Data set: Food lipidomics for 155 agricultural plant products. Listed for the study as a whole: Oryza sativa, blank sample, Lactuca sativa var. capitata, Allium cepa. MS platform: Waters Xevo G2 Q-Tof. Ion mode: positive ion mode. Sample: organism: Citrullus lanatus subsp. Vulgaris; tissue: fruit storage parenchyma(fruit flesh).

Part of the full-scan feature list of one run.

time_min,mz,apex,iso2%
2.93,662.472,3.5e2,-
2.93,258.120,4.2e2,-
2.93,589.456,3.7e2,-
2.93,151.121,3.5e2,-
2.93,129.101,3.6e2,-
2.93,318.138,3.0e2,-
2.94,170.130,1.1e3,-
2.94,227.205,3.2e2,-
2.94,328.321,3.0e2,-
2.95,667.457,4.4e2,-
2.95,606.457,4.3e2,-
2.95,129.104,3.6e2,-
2.95,258.115,3.1e2,-
2.95,588.443,6.1e2,-
2.95,569.429,5.4e2,-
2.95,584.429,4.4e2,-
2.96,567.378,3.8e2,-
2.96,626.454,3.8e2,-
2.96,171.150,9.3e2,-
2.96,151.118,5.2e2,-
2.96,213.186,3.9e2,-
2.96,688.529,3.9e2,-
2.96,198.160,2.9e2,-
2.96,604.449,1.0e3,-
2.97,171.138,5.8e2,-
2.97,645.499,3.0e2,-
2.97,382.300,6.4e2,-
2.97,647.485,4.0e2,-
2.98,654.516,7.2e2,-
2.98,349.276,5.1e2,-
2.98,279.157,4.7e2,-
2.98,348.270,3.7e2,-
2.98,338.272,1.1e3,-
2.98,170.128,8.4e2,-
2.98,605.451,7.5e2,-
2.98,690.491,6.2e2,-
2.98,301.223,3.2e2,-
2.99,666.460,8.8e2,-
2.99,670.526,3.6e2,-
2.99,156.137,3.5e2,-
3.00,566.388,5.9e2,-
3.00,190.956,9.8e2,-
3.00,605.461,4.4e2,-
3.00,611.456,3.3e2,-
3.00,606.449,2.9e2,-
3.01,570.438,4.5e2,-
3.01,583.416,4.3e2,-
3.01,396.231,4.1e2,-
3.01,128.112,4.6e2,-
3.01,196.999,3.1e2,-
3.02,567.388,9.2e2,-
3.02,646.478,6.8e2,-
3.02,633.476,9.6e2,-
3.02,603.432,6.9e2,-
3.02,648.498,4.5e2,-
3.02,645.489,3.4e2,-
3.02,139.121,3.0e2,-
3.03,610.457,8.6e2,-
3.03,632.466,6.3e2,-
3.03,611.468,5.9e2,-
3.03,427.348,3.0e2,-
3.04,170.127,8.8e2,-
3.04,605.451,4.7e2,-
3.04,183.147,4.4e2,-
3.04,251.131,3.3e2,-
3.04,190.960,1.1e3,-
3.04,602.431,7.0e2,-
3.04,171.139,4.9e2,-
3.04,654.527,4.1e2,-
3.04,413.265,3.8e2,-
3.04,170.131,1.0e3,-
3.05,601.423,8.3e2,-
3.05,209.083,6.6e2,-
3.06,600.415,9.9e2,-
3.07,199.169,5.2e2,-
3.07,688.479,4.6e2,-
3.08,171.147,7.3e2,-
3.08,648.498,6.6e2,-
3.08,685.427,3.7e2,-
3.08,155.119,3.5e2,-
3.08,151.126,2.9e2,-
3.09,594.455,5.9e2,-
3.09,429.373,3.4e2,-
3.12,479.352,8.5e2,-
3.12,601.416,7.9e2,-
3.12,210.086,7.3e2,-
3.12,524.393,7.2e2,-
3.12,464.341,3.2e2,-
3.12,479.370,3.0e2,-
3.15,168.041,8.3e2,-
3.15,391.218,6.4e2,-
3.15,435.331,4.5e2,-
3.15,423.322,3.5e2,-
3.15,589.453,3.2e2,-
3.18,437.340,9.8e2,-
3.18,219.176,4.0e2,-
3.19,632.480,6.7e2,-
3.20,183.138,3.4e2,-
3.20,566.391,2.9e2,-
3.21,798.566,6.2e2,-
